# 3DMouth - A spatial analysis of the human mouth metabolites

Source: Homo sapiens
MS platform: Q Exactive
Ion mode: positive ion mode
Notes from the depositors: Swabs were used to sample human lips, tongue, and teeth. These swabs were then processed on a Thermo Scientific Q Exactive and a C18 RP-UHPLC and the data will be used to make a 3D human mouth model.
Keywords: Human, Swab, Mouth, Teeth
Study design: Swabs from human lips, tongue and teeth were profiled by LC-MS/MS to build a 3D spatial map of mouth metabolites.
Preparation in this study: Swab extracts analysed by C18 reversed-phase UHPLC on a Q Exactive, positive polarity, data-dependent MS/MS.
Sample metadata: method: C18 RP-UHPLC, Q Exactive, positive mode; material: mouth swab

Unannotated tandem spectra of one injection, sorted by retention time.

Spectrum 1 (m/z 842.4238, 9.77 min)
# major, above 25% of base peak
103.076 147.101
# moderate, 5-25%
89.060 147.047 167.055 237.079 239.095 299.061
# minor, below 5%
91.058 95.016 104.079 191.073 225.043 311.097

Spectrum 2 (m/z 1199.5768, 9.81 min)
# major, above 25% of base peak
103.076 1199.572
# moderate, 5-25%
89.060 104.079 147.101
# minor, below 5%
87.045 91.058 95.017 133.087 147.048 148.105 225.044 299.063 447.350

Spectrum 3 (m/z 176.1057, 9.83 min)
# major, above 25% of base peak
82.053 134.071 135.079 176.106
# moderate, 5-25%
93.045 94.053 95.061 108.068 120.056 136.085 153.090 161.082
# minor, below 5%
136.074 137.082

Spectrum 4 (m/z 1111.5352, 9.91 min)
# major, above 25% of base peak
103.076 1111.520
# moderate, 5-25%
89.061 104.079 147.049 147.102
# minor, below 5%
87.046 91.059 95.017 133.088 225.046 237.083 299.066 447.352

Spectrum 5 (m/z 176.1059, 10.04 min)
# major, above 25% of base peak
82.053 134.071 135.079 176.106
# moderate, 5-25%
93.045 94.053 95.061 108.068 120.056 136.074 136.085 153.089 161.082
# minor, below 5%
137.082

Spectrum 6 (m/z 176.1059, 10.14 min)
# major, above 25% of base peak
82.053 134.071 135.079 176.106
# moderate, 5-25%
93.045 94.053 95.061 108.068 120.056 136.085 153.089 161.082
# minor, below 5%
136.074 137.082

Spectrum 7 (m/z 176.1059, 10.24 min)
# major, above 25% of base peak
82.053 134.071 135.079 176.106
# moderate, 5-25%
93.045 94.053 95.061 108.068 120.056 136.074 136.085 153.090 161.082
# minor, below 5%
137.082

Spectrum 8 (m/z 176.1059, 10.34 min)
# major, above 25% of base peak
82.053 134.071 135.079 176.106
# moderate, 5-25%
93.045 94.053 95.061 108.068 120.056 136.074 136.085 153.090 161.082
# minor, below 5%
137.082

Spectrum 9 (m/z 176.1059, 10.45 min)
# major, above 25% of base peak
82.053 134.071 135.079 176.106
# moderate, 5-25%
93.045 94.053 95.061 108.068 120.056 136.074 136.085 153.089 161.082
# minor, below 5%
137.082

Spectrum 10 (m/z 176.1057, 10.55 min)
# major, above 25% of base peak
82.053 134.071 135.079 176.106
# moderate, 5-25%
93.045 94.053 95.061 108.068 120.056 136.074 136.085 153.089 161.082
# minor, below 5%
137.082

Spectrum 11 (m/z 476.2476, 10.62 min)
# major, above 25% of base peak
155.070 433.208
# moderate, 5-25%
111.045 156.075 173.081 217.110 389.187 434.216
# minor, below 5%
85.077 110.072 127.077 224.067 261.136 398.175

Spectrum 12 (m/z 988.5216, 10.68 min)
# major, above 25% of base peak
103.076
# moderate, 5-25%
89.060 95.016 133.086 147.049 147.102 225.043
# minor, below 5%
87.045 91.059 104.080 145.069 299.066 359.033 363.205

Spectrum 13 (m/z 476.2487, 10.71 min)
# major, above 25% of base peak
155.070 433.206
# moderate, 5-25%
83.050 111.046 173.081 217.110 389.184 434.219
# minor, below 5%
112.088 127.077 129.056 156.075 174.860 261.137

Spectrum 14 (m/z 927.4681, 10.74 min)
# major, above 25% of base peak
103.076
# moderate, 5-25%
89.060 95.016 104.080 133.086 147.102 225.047
# minor, below 5%
87.045 91.059 147.049 299.067 363.205 407.233 495.285

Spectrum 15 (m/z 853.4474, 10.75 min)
# major, above 25% of base peak
103.076
# moderate, 5-25%
89.060 95.016 104.080 147.047 147.101 309.278
# minor, below 5%
87.045 91.059 133.088 225.046 299.066 319.178 363.204

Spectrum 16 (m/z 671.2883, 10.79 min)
# major, above 25% of base peak
671.287
# moderate, 5-25%
90.977 103.076 255.236
# minor, below 5%
95.017 128.045 158.966 226.955 283.268 301.215 325.155 507.681

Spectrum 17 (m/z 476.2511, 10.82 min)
# major, above 25% of base peak
90.977 155.070 173.083 433.207
# moderate, 5-25%
158.966 184.891 217.110 273.182 389.185 434.214
# minor, below 5%
156.074 346.083

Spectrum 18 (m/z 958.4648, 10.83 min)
# major, above 25% of base peak
90.978 103.077 158.964 226.951
# moderate, 5-25%
147.103 913.458 932.058 941.981 942.474 944.476 946.696 946.870 947.194 950.487

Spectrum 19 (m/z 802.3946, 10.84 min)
# major, above 25% of base peak
90.977 103.076 158.964 226.951 802.391
# moderate, 5-25%
362.927 769.385 769.628 769.882 776.583
# minor, below 5%
133.087 775.791 775.990 787.976

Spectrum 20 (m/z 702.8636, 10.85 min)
# major, above 25% of base peak
90.977 158.964 226.951
# moderate, 5-25%
294.938 362.926 430.913
# minor, below 5%
103.076 227.956 255.231 309.284 363.936

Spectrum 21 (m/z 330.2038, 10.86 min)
# major, above 25% of base peak
124.087 165.113 207.124
# moderate, 5-25%
83.061 125.073 125.091 148.087 166.097 166.118 208.128 230.140
# minor, below 5%
308.905 314.088 330.208

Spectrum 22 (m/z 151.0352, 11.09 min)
# major, above 25% of base peak
88.005 97.010 100.025 105.004 107.960 128.019
# moderate, 5-25%
100.015 111.969 115.964 118.035 126.972 129.020 133.975 146.030

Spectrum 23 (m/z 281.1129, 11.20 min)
# major, above 25% of base peak
89.060 107.072 193.097 208.883 219.076 231.899 236.882 237.087 259.894
# moderate, 5-25%
84.960 175.050 220.080 241.884 249.914

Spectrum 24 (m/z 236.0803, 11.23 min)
# major, above 25% of base peak
155.070 213.922 236.084
# moderate, 5-25%
84.961 113.965 131.976 163.028 169.933 183.912 201.923 203.939 214.089 219.933 231.933

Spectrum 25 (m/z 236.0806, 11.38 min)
# major, above 25% of base peak
213.922
# moderate, 5-25%
84.961 113.964 155.070 163.030 169.933 183.915 201.922 203.938 214.089 214.924 219.933 231.933 236.081

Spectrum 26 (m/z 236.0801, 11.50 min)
# major, above 25% of base peak
213.922
# moderate, 5-25%
155.072 163.030 169.935 183.912 201.923 203.938 214.927 219.933 231.933 236.080
# minor, below 5%
84.961 185.930 214.089

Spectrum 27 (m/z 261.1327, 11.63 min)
# major, above 25% of base peak
84.960 155.070 173.083 237.912 261.131
# moderate, 5-25%
111.045 156.076 205.123 206.889 224.900 226.897 255.921 256.855 256.887

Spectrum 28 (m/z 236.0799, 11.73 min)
# major, above 25% of base peak
201.926 213.922
# moderate, 5-25%
155.072 169.935 183.912 185.928 203.938 214.926 219.933 231.937 236.081
# minor, below 5%
84.961 163.030 214.089

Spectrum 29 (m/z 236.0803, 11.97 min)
# major, above 25% of base peak
213.922
# moderate, 5-25%
84.961 155.072 163.028 169.935 183.912 185.930 201.922 203.938 214.926 219.933 231.933 236.084
# minor, below 5%
177.057
